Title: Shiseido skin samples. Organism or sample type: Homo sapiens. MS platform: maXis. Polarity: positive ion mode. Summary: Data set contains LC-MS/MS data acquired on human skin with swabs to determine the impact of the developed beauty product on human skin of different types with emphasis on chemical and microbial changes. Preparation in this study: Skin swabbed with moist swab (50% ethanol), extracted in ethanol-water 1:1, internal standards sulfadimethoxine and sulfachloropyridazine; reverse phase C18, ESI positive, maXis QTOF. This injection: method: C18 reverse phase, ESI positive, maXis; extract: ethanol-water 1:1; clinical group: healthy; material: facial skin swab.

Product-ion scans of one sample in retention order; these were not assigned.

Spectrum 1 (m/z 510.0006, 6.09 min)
(104.103, 224)
(113.065, 315)
(199.170, 189)
(207.064, 227)
(223.894, 233)
(224.008, 271)
(254.246, 178)
(257.154, 204)
(275.178, 186)
(290.909, 178)
(313.962, 291)
(326.900, 312)
(336.023, 259)
(348.916, 253)
(363.806, 178)
(408.279, 347)
(417.268, 245)
(424.478, 256)
(433.309, 178)
(433.939, 384)
(435.848, 245)
(439.985, 178)
(451.493, 253)
(451.940, 431)
(453.943, 239)
(456.793, 282)
(466.813, 178)
(481.323, 218)
(485.821, 186)
(488.993, 277)
(497.894, 338)
(498.482, 280)
(498.988, 364)
(506.904, 218)
(507.495, 999)
(507.998, 996)

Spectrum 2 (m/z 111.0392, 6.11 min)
(78.979, 115)
(79.016, 176)
(88.023, 999)
(97.028, 338)
(99.002, 74)
(100.034, 164)

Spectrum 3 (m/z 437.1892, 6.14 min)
(207.005, 103)
(207.050, 103)
(222.965, 105)
(225.146, 122)
(243.162, 218)
(258.993, 105)
(261.182, 185)
(262.170, 128)
(262.919, 104)
(263.042, 98)
(287.185, 124)
(288.192, 123)
(290.894, 86)
(315.383, 88)
(326.920, 94)
(342.915, 119)
(344.160, 175)
(349.220, 159)
(365.150, 179)
(368.872, 107)
(373.236, 104)
(375.238, 263)
(376.246, 103)
(388.254, 145)
(392.819, 110)
(398.836, 90)
(401.157, 89)
(405.375, 93)
(419.179, 810)
(419.830, 115)
(420.176, 305)
(421.338, 105)
(424.507, 122)
(431.255, 152)
(433.504, 124)
(437.191, 999)

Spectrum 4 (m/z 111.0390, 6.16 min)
(79.018, 436)
(84.018, 72)
(87.004, 52)
(88.023, 836)
(91.027, 51)
(91.980, 25)
(97.029, 999)
(97.055, 95)
(98.986, 30)
(99.014, 95)
(99.973, 27)
(100.028, 71)
(102.034, 92)
(109.037, 147)

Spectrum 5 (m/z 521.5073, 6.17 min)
(117.090, 109)
(155.981, 119)
(176.053, 111)
(185.955, 120)
(207.059, 138)
(229.928, 213)
(247.085, 121)
(247.902, 104)
(247.936, 241)
(251.093, 116)
(275.060, 143)
(299.057, 102)
(321.967, 109)
(323.378, 158)
(324.659, 107)
(342.921, 141)
(376.372, 107)
(430.768, 103)
(453.950, 150)
(454.922, 162)
(463.329, 127)
(464.878, 159)
(473.483, 165)
(490.003, 113)
(492.311, 135)
(498.496, 298)
(498.990, 137)
(501.070, 102)
(504.110, 144)
(507.497, 999)
(509.503, 121)
(511.020, 124)
(518.321, 188)
(519.276, 182)
(519.335, 196)
(519.501, 138)

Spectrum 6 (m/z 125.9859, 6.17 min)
(84.960, 999)
(89.960, 275)
(115.992, 251)
(120.983, 74)

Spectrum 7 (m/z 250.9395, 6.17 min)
(133.061, 193)
(140.915, 172)
(176.897, 236)
(179.933, 158)
(183.169, 131)
(193.947, 187)
(194.939, 166)
(198.925, 129)
(214.917, 144)
(221.932, 158)
(230.930, 193)
(234.955, 111)
(234.993, 103)
(239.931, 474)
(248.943, 472)
(249.180, 109)
(250.937, 999)

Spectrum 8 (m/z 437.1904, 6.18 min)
(117.091, 53)
(183.143, 62)
(225.013, 71)
(225.922, 44)
(232.935, 55)
(233.946, 56)
(241.157, 40)
(243.166, 57)
(261.175, 92)
(263.884, 44)
(277.004, 61)
(287.184, 67)
(287.865, 38)
(307.226, 77)
(328.210, 42)
(331.200, 47)
(345.321, 70)
(346.269, 46)
(357.206, 37)
(357.243, 76)
(365.139, 163)
(368.277, 40)
(375.243, 73)
(376.245, 71)
(383.152, 109)
(384.156, 68)
(393.263, 40)
(393.777, 43)
(397.485, 46)
(401.161, 111)
(416.047, 70)
(418.844, 45)
(419.174, 582)
(420.180, 146)
(421.182, 50)
(437.186, 999)

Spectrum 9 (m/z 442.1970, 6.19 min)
(159.014, 351)
(181.101, 319)
(189.049, 356)
(195.113, 370)
(249.168, 421)
(260.100, 305)
(276.995, 458)
(297.146, 375)
(344.276, 347)
(352.872, 236)
(363.306, 694)
(364.313, 310)
(365.153, 287)
(366.150, 356)
(367.089, 407)
(367.838, 157)
(369.888, 245)
(375.227, 601)
(376.349, 522)
(381.270, 384)
(382.283, 190)
(383.023, 467)
(383.165, 278)
(405.861, 527)
(416.847, 444)
(419.176, 749)
(419.233, 166)
(420.177, 666)
(423.491, 370)
(426.843, 227)
(429.347, 291)
(437.185, 999)
(438.191, 569)
(440.255, 522)
(440.296, 421)
(442.196, 736)

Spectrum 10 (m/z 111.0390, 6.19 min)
(79.016, 999)
(88.021, 789)
(91.028, 839)
(97.026, 594)
(100.981, 112)

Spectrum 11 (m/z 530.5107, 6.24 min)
(176.024, 300)
(191.019, 422)
(212.908, 253)
(225.939, 436)
(226.910, 244)
(245.154, 310)
(262.899, 492)
(265.840, 197)
(272.041, 408)
(274.186, 267)
(324.881, 272)
(369.149, 258)
(385.774, 492)
(385.988, 380)
(398.994, 464)
(404.320, 399)
(418.422, 403)
(424.472, 319)
(435.855, 539)
(445.157, 286)
(447.280, 291)
(455.288, 389)
(456.269, 385)
(466.742, 492)
(467.834, 431)
(469.019, 328)
(473.260, 328)
(475.315, 338)
(490.760, 211)
(498.571, 333)
(498.989, 389)
(503.827, 333)
(507.506, 999)

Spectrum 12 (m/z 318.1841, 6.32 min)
(151.095, 218)
(179.004, 179)
(191.084, 288)
(223.169, 179)
(223.926, 372)
(224.891, 294)
(230.946, 300)
(232.926, 251)
(233.067, 212)
(276.067, 106)
(282.922, 315)
(289.334, 51)
(290.894, 369)
(297.898, 318)
(301.125, 145)
(301.214, 999)
(301.671, 33)
(302.254, 279)
(302.701, 51)

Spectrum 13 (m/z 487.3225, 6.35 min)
(99.989, 110)
(133.078, 54)
(137.059, 86)
(181.060, 27)
(183.079, 86)
(186.110, 95)
(234.936, 25)
(239.152, 44)
(258.995, 79)
(271.938, 88)
(272.891, 61)
(283.891, 72)
(287.186, 33)
(302.849, 57)
(311.923, 121)
(322.916, 114)
(329.203, 74)
(334.850, 104)
(384.392, 99)
(392.805, 95)
(402.078, 106)
(422.806, 105)
(423.791, 133)
(424.174, 92)
(446.866, 77)
(447.863, 66)
(448.842, 49)
(448.882, 99)
(450.808, 76)
(452.819, 135)
(461.822, 108)
(466.303, 55)
(469.004, 62)
(485.003, 38)
(485.338, 99)
(487.328, 999)

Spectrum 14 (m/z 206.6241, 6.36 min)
(143.997, 999)
(152.952, 260)
(162.007, 468)
(163.962, 258)
(165.140, 282)
(170.965, 135)
(179.047, 202)
(180.014, 146)
(195.113, 199)
(195.909, 149)

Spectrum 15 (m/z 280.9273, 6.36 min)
(167.115, 543)
(175.147, 343)
(184.946, 524)
(211.927, 125)
(214.924, 462)
(221.050, 400)
(230.932, 425)
(252.077, 412)
(257.923, 818)
(258.988, 162)
(259.024, 87)
(263.916, 599)
(270.117, 281)
(270.929, 493)
(271.948, 362)
(279.100, 999)

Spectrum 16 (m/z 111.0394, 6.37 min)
(87.000, 616)
(94.031, 178)
(97.028, 999)

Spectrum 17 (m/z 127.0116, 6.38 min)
(106.876, 94)
(114.044, 796)
(119.009, 652)
(127.014, 999)

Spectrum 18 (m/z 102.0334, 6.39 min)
(79.019, 248)
(84.959, 577)
(88.025, 450)
(97.529, 184)
(99.532, 999)

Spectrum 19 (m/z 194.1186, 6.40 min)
(125.941, 311)
(134.945, 246)
(135.004, 260)
(135.043, 228)
(140.958, 205)
(149.010, 221)
(156.959, 174)
(158.965, 166)
(174.972, 337)
(175.964, 205)
(175.978, 236)
(176.976, 999)
(188.973, 182)
(194.115, 392)

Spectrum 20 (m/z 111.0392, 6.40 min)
(88.024, 999)
(91.025, 502)
(100.034, 507)
(109.040, 609)

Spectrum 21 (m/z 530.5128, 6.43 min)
(133.089, 328)
(187.152, 355)
(207.007, 340)
(223.118, 344)
(247.930, 371)
(271.923, 865)
(273.968, 296)
(279.206, 411)
(281.255, 304)
(295.225, 269)
(302.901, 442)
(349.978, 419)
(350.965, 276)
(363.788, 304)
(368.869, 312)
(400.784, 375)
(415.238, 395)
(422.347, 411)
(427.158, 280)
(435.833, 415)
(436.848, 470)
(439.232, 265)
(440.834, 383)
(460.490, 399)
(461.479, 419)
(467.328, 351)
(471.307, 265)
(471.399, 261)
(472.138, 375)
(496.507, 300)
(507.296, 415)
(507.509, 999)
(507.682, 280)
(508.500, 304)
(516.498, 284)
(528.341, 340)

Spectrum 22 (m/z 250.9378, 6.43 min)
(98.988, 627)
(127.106, 692)
(194.944, 536)
(201.230, 104)
(214.909, 555)
(222.940, 411)
(229.986, 633)
(234.952, 836)
(239.936, 477)
(247.091, 568)
(250.941, 999)

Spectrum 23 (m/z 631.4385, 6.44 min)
(97.102, 36)
(99.078, 27)
(225.062, 28)
(251.087, 35)
(277.085, 63)
(278.105, 29)
(326.835, 33)
(329.077, 28)
(330.884, 27)
(331.890, 39)
(342.206, 27)
(349.203, 31)
(350.865, 28)
(387.170, 29)
(394.278, 37)
(403.206, 29)
(438.808, 35)
(455.297, 35)
(457.853, 48)
(461.325, 31)
(472.296, 47)
(504.753, 30)
(508.788, 33)
(526.987, 34)
(533.786, 27)
(542.309, 36)
(545.854, 34)
(567.423, 37)
(581.881, 34)
(598.371, 44)
(602.792, 28)
(608.367, 78)
(624.955, 52)
(629.204, 39)
(629.371, 27)
(631.438, 999)

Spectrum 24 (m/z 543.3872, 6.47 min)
(89.052, 36)
(95.082, 51)
(97.103, 66)
(118.089, 40)
(133.087, 113)
(146.094, 40)
(166.094, 48)
(197.088, 42)
(227.124, 42)
(257.252, 42)
(262.118, 44)
(276.849, 61)
(277.093, 39)
(287.360, 50)
(333.816, 51)
(336.671, 37)
(345.322, 40)
(374.764, 41)
(380.854, 54)
(390.851, 40)
(398.858, 38)
(412.340, 54)
(419.969, 41)
(420.343, 41)
(429.951, 38)
(430.338, 38)
(432.760, 65)
(441.259, 44)
(512.324, 42)
(520.300, 95)
(520.779, 49)
(520.804, 41)
(521.331, 38)
(524.290, 42)
(536.144, 45)
(543.389, 999)

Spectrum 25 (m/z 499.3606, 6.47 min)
(90.061, 42)
(133.088, 77)
(135.098, 48)
(157.086, 39)
(177.113, 41)
(183.080, 82)
(187.114, 68)
(189.077, 50)
(213.078, 38)
(246.143, 55)
(268.839, 35)
(283.270, 37)
(318.871, 42)
(319.106, 38)
(326.258, 57)
(336.826, 64)
(350.392, 60)
(373.847, 35)
(376.193, 36)
(412.143, 51)
(421.508, 76)
(427.716, 35)
(436.206, 40)
(439.129, 69)
(441.813, 34)
(443.809, 38)
(447.393, 40)
(449.362, 38)
(451.494, 59)
(460.833, 53)
(464.809, 51)
(469.932, 71)
(479.492, 40)
(496.292, 43)
(497.316, 40)
(499.360, 999)

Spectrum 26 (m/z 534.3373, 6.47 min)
(103.079, 22)
(133.088, 77)
(174.135, 24)
(177.109, 47)
(189.045, 28)
(196.097, 25)
(204.149, 23)
(209.041, 28)
(214.915, 41)
(218.099, 31)
(221.135, 54)
(233.079, 29)
(257.116, 27)
(262.918, 41)
(271.918, 27)
(305.110, 32)
(375.317, 28)
(403.213, 22)
(415.361, 34)
(429.324, 33)
(446.824, 27)
(455.806, 34)
(479.547, 34)
(481.254, 23)
(489.836, 31)
(506.796, 27)
(521.336, 25)
(523.369, 25)
(526.417, 34)
(527.290, 29)
(531.337, 39)
(531.377, 44)
(531.819, 53)
(531.868, 25)
(532.333, 106)
(534.336, 999)

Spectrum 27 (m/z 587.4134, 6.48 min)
(123.080, 530)
(133.083, 773)
(144.112, 554)
(177.111, 585)
(189.034, 601)
(189.114, 749)
(211.147, 585)
(227.194, 695)
(246.922, 655)
(312.908, 710)
(384.846, 585)
(384.997, 648)
(417.748, 562)
(423.253, 765)
(426.835, 562)
(429.119, 687)
(440.268, 663)
(460.344, 523)
(494.799, 507)
(498.350, 601)
(516.281, 804)
(529.365, 882)
(532.719, 944)
(533.451, 546)
(538.750, 484)
(541.222, 616)
(545.047, 757)
(556.868, 757)
(561.421, 725)
(564.817, 507)
(566.778, 890)
(567.323, 593)
(568.789, 859)
(570.284, 999)
(572.107, 492)
(585.286, 578)

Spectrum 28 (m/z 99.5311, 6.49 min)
(79.017, 615)
(88.023, 999)
(88.072, 121)
(89.083, 21)
(97.027, 718)
(98.028, 351)

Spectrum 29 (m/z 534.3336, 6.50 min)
(169.195, 288)
(186.128, 197)
(227.199, 350)
(228.206, 260)
(232.131, 188)
(253.209, 246)
(290.157, 149)
(299.911, 143)
(343.013, 201)
(361.180, 192)
(386.218, 166)
(390.198, 177)
(390.859, 212)
(417.371, 173)
(422.336, 201)
(438.853, 166)
(444.890, 184)
(449.802, 192)
(453.358, 156)
(456.879, 156)
(457.450, 180)
(458.847, 162)
(467.112, 166)
(469.322, 192)
(481.806, 158)
(491.268, 260)
(491.787, 186)
(504.820, 257)
(507.801, 147)
(512.298, 160)
(520.538, 195)
(521.213, 158)
(531.331, 320)
(531.372, 309)
(531.823, 177)
(534.336, 999)

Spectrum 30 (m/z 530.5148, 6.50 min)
(169.204, 243)
(189.044, 614)
(256.855, 285)
(269.006, 268)
(272.012, 303)
(293.091, 282)
(294.267, 264)
(295.316, 357)
(321.115, 353)
(354.652, 293)
(359.216, 278)
(369.156, 239)
(371.905, 250)
(375.183, 228)
(377.448, 243)
(378.812, 282)
(388.798, 318)
(396.826, 232)
(434.354, 332)
(442.486, 275)
(451.480, 285)
(479.277, 421)
(488.801, 296)
(493.226, 268)
(498.491, 614)
(506.822, 507)
(507.498, 460)
(510.805, 235)
(511.223, 260)
(511.970, 275)
(516.488, 999)
(517.021, 257)
(519.026, 410)
(519.515, 478)
(523.367, 357)
(524.816, 442)

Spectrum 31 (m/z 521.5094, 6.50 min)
(95.015, 272)
(111.117, 221)
(133.089, 252)
(197.124, 206)
(227.197, 661)
(238.248, 277)
(247.928, 336)
(251.075, 229)
(277.098, 229)
(295.109, 193)
(298.979, 247)
(312.962, 214)
(330.246, 196)
(339.933, 224)
(347.163, 214)
(373.247, 313)
(392.833, 254)
(425.489, 203)
(447.804, 226)
(451.491, 206)
(454.937, 247)
(476.469, 219)
(477.295, 272)
(482.787, 219)
(490.779, 198)
(498.292, 503)
(498.445, 297)
(498.488, 590)
(499.011, 226)
(507.501, 999)
(508.009, 224)
(516.521, 203)
(516.985, 333)
(518.809, 224)
(519.315, 582)
(519.826, 201)

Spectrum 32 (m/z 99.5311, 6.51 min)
(79.018, 999)
(87.001, 42)
(88.022, 422)
(89.018, 53)
(90.935, 76)
(91.020, 252)
(97.031, 756)

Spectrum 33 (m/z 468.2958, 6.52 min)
(89.058, 136)
(145.016, 51)
(169.192, 60)
(217.010, 51)
(217.195, 56)
(265.162, 49)
(266.957, 71)
(271.162, 63)
(297.068, 53)
(297.166, 66)
(302.274, 53)
(306.894, 81)
(335.357, 79)
(335.857, 63)
(344.871, 92)
(352.382, 69)
(374.820, 66)
(377.211, 53)
(392.822, 74)
(403.186, 96)
(409.963, 60)
(428.141, 77)
(430.340, 44)
(444.286, 55)
(446.857, 50)
(447.514, 53)
(451.822, 64)
(457.302, 50)
(465.780, 92)
(466.288, 213)
(468.297, 999)

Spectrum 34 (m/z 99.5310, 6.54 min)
(79.017, 568)
(80.083, 14)
(87.963, 151)
(88.023, 999)
(88.045, 49)
(89.081, 17)
(97.029, 493)

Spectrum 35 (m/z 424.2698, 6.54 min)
(153.052, 113)
(172.066, 160)
(207.175, 89)
(223.002, 144)
(223.110, 129)
(247.140, 41)
(247.896, 148)
(275.854, 175)
(278.094, 88)
(279.089, 80)
(284.867, 120)
(287.117, 93)
(329.189, 136)
(333.190, 72)
(338.898, 175)
(357.871, 107)
(361.671, 249)
(368.870, 212)
(370.834, 97)
(386.891, 182)
(396.850, 109)
(421.764, 276)
(421.995, 121)
(424.273, 999)

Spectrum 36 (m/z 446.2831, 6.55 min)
(83.055, 441)
(143.014, 186)
(227.201, 348)
(236.901, 290)
(244.920, 231)
(253.910, 345)
(259.088, 210)
(262.912, 218)
(293.846, 239)
(317.120, 223)
(319.154, 178)
(332.351, 205)
(340.280, 170)
(358.217, 271)
(359.189, 205)
(359.867, 178)
(361.867, 173)
(367.903, 189)
(374.812, 138)
(378.824, 186)
(382.203, 165)
(385.988, 282)
(395.175, 258)
(398.040, 186)
(410.205, 218)
(410.814, 181)
(412.827, 197)
(413.713, 258)
(422.226, 263)
(428.846, 170)
(435.332, 287)
(443.273, 213)
(443.789, 353)
(444.264, 202)
(444.334, 242)
(446.289, 999)

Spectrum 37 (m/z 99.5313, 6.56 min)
(79.017, 495)
(80.990, 112)
(88.023, 999)
(88.055, 41)
(97.030, 865)

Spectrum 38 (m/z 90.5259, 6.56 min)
(79.018, 147)
(81.564, 39)
(82.385, 26)
(88.023, 999)
(88.859, 17)

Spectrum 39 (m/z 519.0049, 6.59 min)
(197.044, 113)
(218.886, 103)
(219.054, 107)
(247.155, 86)
(281.100, 140)
(287.949, 81)
(291.959, 78)
(298.152, 79)
(321.932, 75)
(322.802, 98)
(329.885, 98)
(332.820, 87)
(339.920, 79)
(357.202, 143)
(362.210, 102)
(368.971, 143)
(385.182, 98)
(386.174, 81)
(387.901, 86)
(392.808, 77)
(404.487, 159)
(442.481, 111)
(451.491, 98)
(451.948, 122)
(453.942, 80)
(471.797, 89)
(480.487, 94)
(498.500, 278)
(506.827, 92)
(507.503, 608)
(508.009, 195)
(510.005, 196)
(516.828, 120)
(517.272, 113)
(517.368, 999)
(517.433, 208)

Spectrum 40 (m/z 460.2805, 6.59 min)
(181.082, 109)
(184.086, 115)
(189.054, 145)
(207.052, 74)
(225.108, 121)
(227.201, 458)
(228.207, 85)
(247.085, 104)
(263.178, 80)
(294.936, 85)
(299.148, 82)
(311.876, 85)
(321.851, 100)
(332.925, 150)
(333.183, 65)
(347.204, 84)
(353.884, 97)
(365.146, 124)
(382.865, 90)
(405.209, 57)
(410.829, 85)
(415.831, 92)
(439.162, 56)
(451.224, 117)
(451.999, 107)
(457.277, 144)
(457.310, 84)
(457.778, 184)
(458.216, 125)
(458.276, 219)
(458.324, 119)
(458.402, 90)
(460.282, 999)
